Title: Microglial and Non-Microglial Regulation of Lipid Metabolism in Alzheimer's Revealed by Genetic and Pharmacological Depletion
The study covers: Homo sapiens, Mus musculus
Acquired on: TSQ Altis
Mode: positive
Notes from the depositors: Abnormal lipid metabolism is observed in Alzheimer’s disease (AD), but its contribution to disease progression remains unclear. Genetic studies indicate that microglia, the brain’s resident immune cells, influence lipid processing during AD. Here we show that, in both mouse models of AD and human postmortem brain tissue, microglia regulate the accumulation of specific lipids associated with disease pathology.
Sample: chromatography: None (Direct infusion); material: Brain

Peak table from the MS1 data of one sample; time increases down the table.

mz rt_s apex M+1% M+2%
925.7 3 3.2e5 - -
620.6 3 3.5e5 - -
884.9 4 2.7e5 - -
998.6 4 2.1e5 - -
621.7 4 3.5e5 - -
557.1 4 3.3e5 - -
636.7 4 3.2e5 - -
648.6 4 3.2e5 - -
720.7 4 2.9e5 - -
901.9 4 2.6e5 - -
925.0 4 2.4e5 - -
514.7 5 3.7e5 - -
654.0 5 3.6e5 - -
639.9 5 2.8e5 - -
996.7 5 2.5e5 - -
634.9 5 3.7e5 - -
953.1 5 2.3e5 - -
932.6 6 3.5e5 - -
659.9 6 3.5e5 - -
967.5 6 2.8e5 - -
625.5 6 3.7e5 - -
534.8 6 3.0e5 - -
535.6 6 2.6e5 - -
969.0 6 2.3e5 95 -
513.9 7 3.6e5 - -
677.7 7 3.5e5 - -
513.0 7 3.1e5 - -
886.1 7 2.6e5 - -
721.7 7 2.7e5 - -
956.1 7 2.6e5 - -
624.0 7 2.6e5 - -
994.1 7 2.5e5 - -
958.9 7 1.7e5 - -
705.7 8 3.8e5 - -
664.8 9 3.3e5 - -
644.0 9 3.3e5 - -
577.8 9 2.2e5 - -
981.2 9 2.4e5 - -
563.7 10 3.8e5 - -
902.6 10 3.6e5 - -
511.5 10 3.3e5 - -
861.8 10 3.3e5 - -
581.8 10 3.2e5 - -
975.6 10 3.1e5 - -
995.8 10 2.9e5 - -
888.7 10 3.8e5 - -
646.9 10 2.8e5 - -
535.9 11 3.4e5 - -
702.9 11 2.8e5 - -
665.5 11 3.5e5 - -
957.9 11 2.7e5 - -
608.7 12 3.6e5 - -
593.9 12 3.4e5 - -
948.9 12 2.6e5 - -
942.1 12 3.4e5 - -
972.3 12 2.9e5 - -
987.6 12 2.5e5 - -
668.6 13 3.7e5 - -
916.7 13 3.6e5 - -
541.2 13 3.5e5 - -
625.1 13 3.4e5 - -
957.1 13 3.1e5 - -
520.3 14 3.7e5 - -
974.9 14 3.4e5 - -
904.7 14 3.2e5 - -
666.1 14 2.0e5 - -
590.8 14 3.7e5 - -
719.6 14 3.5e5 - -
903.9 14 3.4e5 - -
999.0 14 2.5e5 - -
540.3 15 3.8e5 - -
920.2 15 3.7e5 - -
624.7 15 3.4e5 - -
643.0 15 3.0e5 - -
534.4 15 3.3e5 - -
622.8 15 3.1e5 - -
545.5 16 3.8e5 - -
857.8 16 2.7e5 - -
928.2 16 3.7e5 - -
930.0 16 3.6e5 - -
989.9 16 3.5e5 - -
908.8 16 3.4e5 - -
985.0 16 3.2e5 - -
563.9 16 2.9e5 - -
610.7 17 3.6e5 - -
972.1 17 3.1e5 - -
608.0 17 2.9e5 - -
988.1 17 2.9e5 - -
529.6 17 2.7e5 - -
970.0 17 1.5e5 - -
954.0 17 3.4e5 71 -
626.2 17 3.3e5 - -
997.9 17 3.2e5 - -
640.9 17 3.2e5 - -
948.1 18 3.6e5 - -
639.9 18 3.5e5 - -
929.2 18 3.6e5 - -
566.2 18 3.2e5 - -
553.9 18 3.2e5 - -
963.5 18 3.2e5 - -
